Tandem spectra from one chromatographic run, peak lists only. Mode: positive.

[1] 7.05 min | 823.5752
823.575 (100), 819.543 (5), 820.546 (4), 821.554 (1), 820.622 (1), 819.622 (1), 133.086 (1), 821.489 (1)

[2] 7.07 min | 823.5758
823.576 (100), 819.545 (5), 820.551 (5), 821.549 (1), 819.623 (1), 820.619 (1), 309.282 (1)

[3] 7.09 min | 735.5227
735.522 (100), 732.496 (3), 733.461 (2), 733.498 (2), 731.493 (1), 283.264 (1), 89.061 (1), 732.568 (1)

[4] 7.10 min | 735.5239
735.523 (100), 732.493 (3), 733.501 (2), 731.493 (1), 732.573 (1), 89.060 (1), 732.968 (1), 731.567 (1), 309.279 (1)

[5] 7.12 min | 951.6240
951.623 (100), 947.671 (2), 669.370 (1), 309.280 (1), 949.684 (1), 177.113 (1), 948.565 (1), 310.287 (1), 133.085 (1)

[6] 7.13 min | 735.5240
735.524 (100), 732.493 (4), 733.496 (2), 731.494 (1), 732.575 (1), 309.283 (1), 733.570 (1)

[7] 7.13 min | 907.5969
907.596 (100), 309.281 (1), 133.088 (1), 625.340 (1), 145.085 (1), 89.061 (1), 903.622 (1), 310.280 (1), 903.589 (1), 905.551 (1), 905.661 (1), 889.653 (1), 177.111 (1)

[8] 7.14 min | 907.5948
907.596 (100), 903.652 (2), 309.279 (2), 133.085 (1), 905.575 (1), 310.283 (1), 904.654 (1), 903.537 (1), 845.608 (1), 89.062 (1), 711.357 (1)

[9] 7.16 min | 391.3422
391.344 (100), 89.060 (54), 195.122 (53), 133.086 (51), 285.279 (22), 85.101 (17), 177.112 (15), 151.098 (14), 113.134 (14), 127.148 (13), 107.070 (11), 99.118 (11), 196.128 (11), 125.133 (10), 197.226 (10), 103.075 (8), 133.063 (7), 95.086 (7), 183.215 (7), 90.064 (6), 347.319 (6), 131.105 (5), 303.289 (5), 209.137 (4), 329.317 (3), 86.116 (3), 241.250 (3), 313.254 (3)

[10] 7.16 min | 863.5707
863.569 (100), 309.276 (2), 89.060 (2), 581.312 (1), 861.554 (1), 310.280 (1), 860.516 (1), 861.595 (1), 860.651 (1), 861.512 (1), 859.634 (1), 133.087 (1), 801.586 (1), 860.622 (1), 311.289 (1), 107.067 (1)

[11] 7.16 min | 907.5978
907.597 (100), 89.060 (2), 903.652 (2), 904.663 (1), 310.281 (1), 309.275 (1), 625.334 (1), 905.573 (1), 133.086 (1), 283.265 (1), 329.304 (1), 903.577 (1), 905.047 (1), 141.164 (1), 177.111 (1), 886.623 (1), 271.263 (1)

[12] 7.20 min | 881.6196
881.619 (100), 877.549 (4), 309.278 (4), 879.570 (3), 878.556 (2), 877.669 (2), 133.088 (1), 819.546 (1), 878.671 (1), 427.382 (1), 878.477 (1), 323.262 (1), 701.461 (1), 623.483 (1), 878.069 (1), 727.367 (1), 135.096 (1)
